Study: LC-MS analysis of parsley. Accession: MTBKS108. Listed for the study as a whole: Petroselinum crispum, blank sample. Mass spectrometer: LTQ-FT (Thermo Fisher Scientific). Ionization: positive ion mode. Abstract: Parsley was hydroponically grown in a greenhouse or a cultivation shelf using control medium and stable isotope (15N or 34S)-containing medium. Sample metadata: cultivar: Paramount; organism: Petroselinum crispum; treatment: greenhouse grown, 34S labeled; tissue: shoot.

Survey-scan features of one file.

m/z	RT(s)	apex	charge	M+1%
513.2544	2588	2.6e4	-	-
1028.4932	2588	2.5e4	1	44
566.2814	2588	2.3e4	1	26
445.2071	2590	3.9e4	1	26
650.0154	2590	2.3e4	-	-
942.4558	2592	3.3e4	1	45
370.1862	2592	2.3e4	-	-
283.1541	2594	3.9e4	-	-
581.5957	2594	3.0e4	-	-
369.1181	2594	2.4e4	-	-
581.1507	2596	1.0e5	1	23
784.4549	2596	5.1e4	1	32
704.2560	2596	3.2e4	1	44
499.1815	2596	2.8e4	1	22
606.2399	2598	3.7e4	1	34
716.4072	2598	2.3e4	1	34
692.2464	2600	3.4e4	1	20
1000.4408	2600	3.0e4	1	68
639.1564	2600	2.3e4	1	25
738.3771	2602	2.9e4	1	32
391.2845	2602	2.5e4	-	-
366.2124	2602	2.5e4	-	-
613.9132	2602	2.4e4	-	-
690.2177	2602	2.4e4	1	24
610.2347	2604	7.1e4	1	29
411.1288	2604	4.4e4	1	16
1128.4156	2604	2.5e4	1	46
482.2237	2604	2.4e4	1	17
780.2938	2604	2.3e4	-	-
369.1183	2606	1.1e5	1	17
404.1555	2606	9.9e4	1	18
429.1394	2606	8.2e4	1	23
341.1385	2606	3.7e4	1	30
1058.4254	2606	3.7e4	1	53
699.2812	2606	3.4e4	1	44
827.2261	2606	3.3e4	1	38
406.2439	2606	3.1e4	1	33
526.2217	2606	3.0e4	-	-
660.3450	2608	3.1e4	-	-
690.6631	2608	2.3e4	-	-
643.3179	2610	8.0e4	1	32
861.4344	2610	4.5e4	-	-
979.2737	2610	4.4e4	1	39
395.1915	2610	4.3e4	1	22
412.2180	2610	3.0e4	1	22
526.2144	2610	2.9e4	-	-
377.1809	2610	2.3e4	-	-
537.3277	2611	4.2e4	1	27
492.2445	2611	2.4e4	-	-
548.3105	2613	1.0e5	1	19
344.2100	2613	7.8e4	1	15
541.2084	2613	7.7e4	1	21
475.2179	2613	5.2e4	-	-
650.0549	2613	3.1e4	-	-
858.3780	2613	2.6e4	1	46
616.2609	2615	5.9e4	1	34
697.2451	2615	4.7e4	1	29
581.6347	2615	4.4e4	-	-
526.2408	2615	4.1e4	-	-
467.2313	2615	4.0e4	1	26
650.0628	2615	3.6e4	-	-
613.9469	2615	3.4e4	-	-
695.2493	2615	3.3e4	1	29
525.2345	2615	3.1e4	-	-
551.1402	2615	3.0e4	1	23
480.4816	2615	3.0e4	-	-
552.5536	2615	2.6e4	-	-
307.1025	2617	9.0e4	1	11
540.2448	2617	7.5e4	1	30
441.2334	2617	4.2e4	1	19
526.2479	2617	3.8e4	-	-
653.2826	2617	3.3e4	1	47
464.1769	2617	3.3e4	1	24
638.2300	2617	2.9e4	1	29
480.4879	2617	2.6e4	-	-
444.2807	2619	7.7e4	1	18
450.1974	2619	3.4e4	1	22
547.3334	2619	3.3e4	1	31
421.2048	2619	2.7e4	-	-
425.0929	2619	2.7e4	-	-
876.4453	2619	2.3e4	1	48
437.1787	2620	1.0e5	1	18
641.1723	2620	4.0e4	1	33
433.1709	2620	3.4e4	-	-
581.6208	2622	4.1e4	-	-
526.2303	2622	3.7e4	-	-
650.0411	2622	3.5e4	-	-
613.9341	2622	3.2e4	-	-
480.4737	2622	2.8e4	-	-
690.6706	2622	2.7e4	-	-
859.4190	2622	2.6e4	1	49
552.5407	2622	2.5e4	-	-
736.7139	2622	2.5e4	-	-
476.1767	2622	2.4e4	-	-
595.1669	2622	2.3e4	-	-
578.3575	2624	1.1e5	1	19
622.3653	2624	1.0e5	1	29
571.2557	2624	7.6e4	1	20
515.2888	2624	3.0e4	1	18
652.4122	2628	1.2e5	1	27
611.1615	2628	5.7e4	1	27
581.5992	2628	3.4e4	-	-
650.0254	2628	3.3e4	-	-
526.2121	2628	3.2e4	-	-
436.2182	2628	3.2e4	-	-
613.9087	2628	3.0e4	-	-
479.2736	2628	2.7e4	2	64
690.6500	2628	2.6e4	-	-
614.2662	2628	2.5e4	-	-
478.2759	2628	2.4e4	-	-
480.4575	2628	2.4e4	-	-
639.1565	2630	6.2e4	1	29
714.3919	2630	2.6e4	1	30
581.6093	2631	3.1e4	-	-
666.2611	2631	2.3e4	-	-
467.2257	2633	7.3e4	1	20
474.3276	2633	6.7e4	1	27
473.2022	2633	5.0e4	1	19
574.2502	2633	4.5e4	1	30
549.1457	2633	3.6e4	1	19
506.2998	2633	2.3e4	1	33
370.1863	2635	9.4e4	1	21
446.3048	2635	3.0e4	1	18
540.3022	2635	2.8e4	1	28
613.9257	2635	2.7e4	-	-
690.6617	2635	2.4e4	-	-
482.2602	2637	3.9e4	1	18
475.2178	2639	6.3e4	1	26
542.2603	2639	2.8e4	1	27
492.2080	2641	1.0e5	1	18
433.1133	2641	2.7e4	1	22
363.1803	2641	2.7e4	-	-
501.2336	2643	5.1e4	1	28
592.2242	2643	3.7e4	1	30
586.2501	2646	5.4e4	1	27
638.2299	2646	4.6e4	1	29
720.2508	2646	3.2e4	1	34
734.2299	2649	3.1e4	1	32
399.1652	2651	2.6e4	1	18
685.4015	2651	2.6e4	-	-
613.8923	2651	2.4e4	-	-
391.2846	2651	2.3e4	-	-
339.1076	2651	2.3e4	1	26
345.0829	2654	7.1e4	-	-
538.2287	2654	6.7e4	1	25
581.5847	2654	2.9e4	-	-
526.1968	2654	2.7e4	-	-
627.3232	2656	2.5e4	1	34
526.2103	2657	2.9e4	-	-
504.3021	2657	2.3e4	-	-
581.5947	2659	3.1e4	-	-
613.9010	2659	2.4e4	-	-
585.2345	2661	4.9e4	1	28
696.3871	2661	4.8e4	2	57
592.3365	2661	4.5e4	1	20
564.2915	2661	3.9e4	1	19
509.2234	2661	3.4e4	1	26
526.2009	2661	3.1e4	-	-
435.1290	2661	3.0e4	1	26
362.1096	2663	7.3e4	1	15
529.2682	2663	6.5e4	1	23
539.3432	2663	4.7e4	1	28
649.9873	2663	2.7e4	-	-
526.1847	2663	2.7e4	-	-
613.8789	2663	2.4e4	-	-
611.1613	2667	8.7e4	1	30
622.3836	2667	7.0e4	1	22
615.2815	2667	6.6e4	1	24
666.3917	2667	4.8e4	1	28
650.0027	2667	3.0e4	-	-
613.8924	2667	2.7e4	-	-
480.4413	2667	2.5e4	-	-
423.1289	2669	5.3e4	1	20
696.4387	2669	4.5e4	1	27
748.2688	2669	3.7e4	1	43
637.1412	2669	2.7e4	1	45
790.3505	2671	5.2e4	1	37
757.1983	2671	5.1e4	1	41
207.1017	2671	4.9e4	1	14
699.2658	2671	4.5e4	1	38
667.1515	2671	2.4e4	1	44
207.1010	2671	2.4e4	-	-
526.2063	2673	2.9e4	-	-
650.0138	2673	2.6e4	-	-
432.2231	2673	2.4e4	-	-
348.2018	2674	2.4e4	-	-
711.2883	2676	4.2e4	1	43
1065.2746	2676	3.2e4	1	58
353.1992	2678	6.9e4	1	18
574.2503	2678	2.7e4	1	22
581.6025	2678	2.6e4	-	-
526.2132	2678	2.6e4	-	-
613.9112	2678	2.5e4	-	-
727.2089	2680	8.8e4	1	34
416.2677	2680	5.7e4	1	18
697.1624	2682	7.9e4	1	33
488.3071	2682	6.9e4	1	28
371.2094	2682	3.1e4	-	-
650.0358	2682	3.0e4	-	-
550.3262	2682	2.6e4	1	26
480.4673	2682	2.4e4	-	-
690.6625	2682	2.4e4	-	-
481.2052	2684	7.8e4	1	26
611.2339	2684	4.0e4	1	44
581.5847	2684	3.2e4	-	-
650.0066	2684	2.9e4	-	-
613.8932	2684	2.7e4	-	-
465.1033	2684	2.3e4	1	27
465.2306	2684	2.2e4	-	-
401.1810	2686	5.5e4	1	22
479.1037	2686	2.5e4	1	19
492.1718	2686	2.4e4	-	-
478.1562	2688	9.8e4	1	23
677.1937	2688	6.5e4	1	25
497.1144	2688	6.1e4	1	16
581.6265	2688	3.5e4	-	-
659.1835	2688	3.5e4	1	34
613.9361	2688	2.8e4	-	-
633.2402	2690	6.4e4	1	29
740.2034	2690	2.9e4	1	32
480.4580	2690	2.9e4	-	-
552.5282	2690	2.8e4	-	-
511.2522	2692	8.0e4	1	25
680.1659	2694	6.9e4	1	38
518.3542	2694	5.9e4	1	27
581.6022	2694	3.8e4	-	-
650.0242	2694	3.5e4	-	-
482.2604	2694	3.4e4	1	27
690.6495	2694	2.9e4	-	-
736.6908	2694	2.4e4	-	-
465.2338	2696	8.0e4	1	25
622.1990	2696	6.2e4	1	23
526.2106	2696	3.5e4	-	-
685.1990	2696	3.4e4	1	43
685.4021	2696	2.6e4	1	56
183.0864	2696	2.3e4	-	-
389.1810	2698	6.1e4	1	26
482.2240	2698	6.0e4	1	18
526.2335	2698	3.1e4	-	-
550.3230	2700	4.3e4	1	32
522.7564	2700	3.0e4	2	48
699.3810	2702	5.0e4	1	35
1026.5517	2702	4.7e4	1	52
634.2355	2703	3.2e4	1	32
608.2926	2703	2.6e4	1	26
476.2131	2705	1.0e5	1	23
537.3278	2705	2.9e4	-	-
585.3309	2707	9.3e4	1	23
573.2948	2707	4.2e4	1	30
581.6157	2707	3.3e4	-	-
613.9205	2707	3.2e4	-	-
666.4101	2707	3.1e4	1	31
659.3087	2707	3.1e4	1	35
526.2236	2707	3.1e4	-	-
629.2616	2707	2.9e4	1	28
475.2180	2707	2.9e4	1	24
636.3631	2707	2.7e4	1	26
480.4656	2707	2.4e4	-	-
434.2024	2709	5.9e4	1	19
752.2622	2709	2.3e4	1	46
648.2143	2711	3.0e4	1	28
511.1453	2711	2.5e4	1	32
637.1408	2715	7.5e4	1	33
506.2238	2715	6.9e4	1	31
781.2499	2715	6.7e4	1	40
783.2456	2717	1.0e5	1	32
701.3966	2719	3.4e4	1	37
348.2019	2721	6.0e4	1	17
569.1872	2721	4.3e4	1	35
611.1614	2721	2.9e4	1	36
695.2935	2721	2.7e4	1	39
520.2031	2723	1.1e5	1	22
427.1603	2723	6.1e4	1	23
430.2649	2723	3.7e4	1	21
814.2128	2725	1.1e5	-	-
444.1868	2725	5.5e4	1	21
505.3376	2727	3.6e4	1	20
581.5731	2727	2.6e4	-	-
523.3486	2727	2.4e4	1	32
526.1863	2727	2.3e4	-	-
882.3621	2729	3.2e4	1	42
899.2104	2729	2.3e4	-	-
484.3120	2729	2.3e4	-	-
865.3354	2731	8.8e4	1	42
452.1193	2731	2.7e4	1	20
862.2992	2733	1.1e5	1	35
415.1602	2733	9.4e4	1	18
249.0601	2733	6.2e4	-	-
581.5855	2733	3.7e4	-	-
473.2022	2733	3.6e4	-	-
636.2145	2733	2.4e4	1	32
581.5958	2735	5.8e4	-	-
290.0872	2735	5.0e4	-	-
526.2037	2735	5.0e4	-	-
650.0091	2735	4.7e4	-	-
613.9004	2735	4.4e4	-	-
480.4489	2735	3.6e4	-	-
526.1963	2735	2.7e4	-	-
451.0643	2735	2.7e4	-	-
690.6311	2735	2.5e4	-	-
552.5088	2735	2.5e4	-	-
480.4430	2735	2.5e4	-	-
771.4022	2735	2.3e4	1	38
249.0607	2736	1.1e5	1	11
479.1038	2736	7.2e4	1	27
903.3155	2736	6.1e4	1	33
526.2095	2736	6.0e4	-	-
458.1663	2736	4.8e4	-	-
552.5174	2736	4.1e4	-	-
395.0976	2736	3.3e4	-	-
461.0933	2736	2.9e4	-	-
437.2179	2736	2.7e4	-	-
356.4689	2736	2.4e4	-	-
739.2673	2738	6.5e4	1	32
490.1806	2738	4.8e4	-	-
430.1272	2738	4.8e4	-	-
690.6492	2738	4.6e4	-	-
538.1411	2738	4.2e4	-	-
377.0871	2738	4.2e4	1	28
453.1922	2738	3.4e4	-	-
433.2597	2738	2.6e4	-	-
381.0508	2738	2.6e4	-	-
815.2160	2738	2.5e4	-	-
289.0919	2740	1.2e5	1	11
460.2943	2740	1.0e5	1	17
573.1674	2740	6.7e4	1	25
415.2362	2740	6.5e4	-	-
724.2311	2740	5.2e4	1	25
537.1461	2740	4.6e4	-	-
480.4601	2740	4.3e4	-	-
519.1354	2740	3.6e4	-	-
515.1252	2740	3.4e4	-	-
565.1205	2740	3.4e4	-	-
504.2914	2740	3.1e4	-	-
861.2529	2740	2.9e4	-	-
519.1142	2740	2.5e4	-	-
430.1177	2740	2.4e4	-	-
535.1092	2740	2.4e4	-	-
525.2311	2740	2.3e4	-	-
487.2755	2742	1.0e5	1	23
488.1666	2742	7.3e4	1	38
613.9311	2742	6.4e4	-	-
650.0442	2742	6.4e4	-	-
690.6664	2742	5.3e4	-	-
555.2787	2742	4.8e4	1	26
532.3336	2742	3.9e4	-	-
442.0307	2742	3.8e4	-	-
803.2102	2742	3.6e4	-	-
409.2916	2742	3.5e4	-	-
1295.3565	2742	3.3e4	1	60
509.1064	2742	2.9e4	-	-
432.1388	2742	2.9e4	-	-
1312.3829	2742	2.8e4	1	54
502.3074	2742	2.7e4	-	-
334.8756	2742	2.5e4	-	-
631.2095	2744	7.5e4	1	34
526.2295	2744	7.5e4	-	-
581.6209	2744	7.2e4	-	-
562.3808	2744	7.2e4	1	26
341.1384	2744	3.5e4	-	-
493.1323	2744	3.1e4	-	-
850.0211	2744	3.0e4	-	-
789.3320	2744	2.8e4	-	-
577.1772	2744	2.6e4	-	-
906.3615	2744	2.5e4	-	-
1353.4000	2744	2.5e4	-	-
361.0953	2744	2.3e4	-	-
665.2835	2745	1.1e5	1	34
488.1548	2745	3.2e4	-	-
629.3582	2745	3.0e4	-	-
471.1298	2745	2.9e4	-	-
595.1881	2745	2.9e4	-	-
526.2393	2745	2.8e4	-	-
553.2863	2745	2.6e4	-	-
581.6340	2745	2.6e4	-	-
526.2146	2747	6.9e4	-	-
581.6038	2747	6.9e4	-	-
433.1134	2747	6.8e4	-	-
581.6131	2747	5.3e4	-	-
617.3213	2747	5.2e4	1	33
696.4397	2747	5.0e4	1	35
480.4538	2747	4.7e4	-	-
736.6876	2747	4.4e4	-	-
552.5259	2747	4.3e4	-	-
1381.2602	2747	4.0e4	-	-
442.0195	2747	3.4e4	-	-
409.2771	2747	2.7e4	-	-
502.2944	2747	2.6e4	-	-
334.8658	2747	2.5e4	-	-
363.0912	2747	2.3e4	-	-
516.2086	2749	1.1e5	1	26
650.0193	2749	6.0e4	-	-
613.9089	2749	5.4e4	-	-
566.1289	2749	3.1e4	-	-
789.3070	2749	2.9e4	-	-
113.0334	2749	2.6e4	-	-
590.1952	2749	2.6e4	-	-
442.0141	2749	2.3e4	-	-
271.0599	2751	2.6e4	-	-
522.2922	2753	4.8e4	1	17
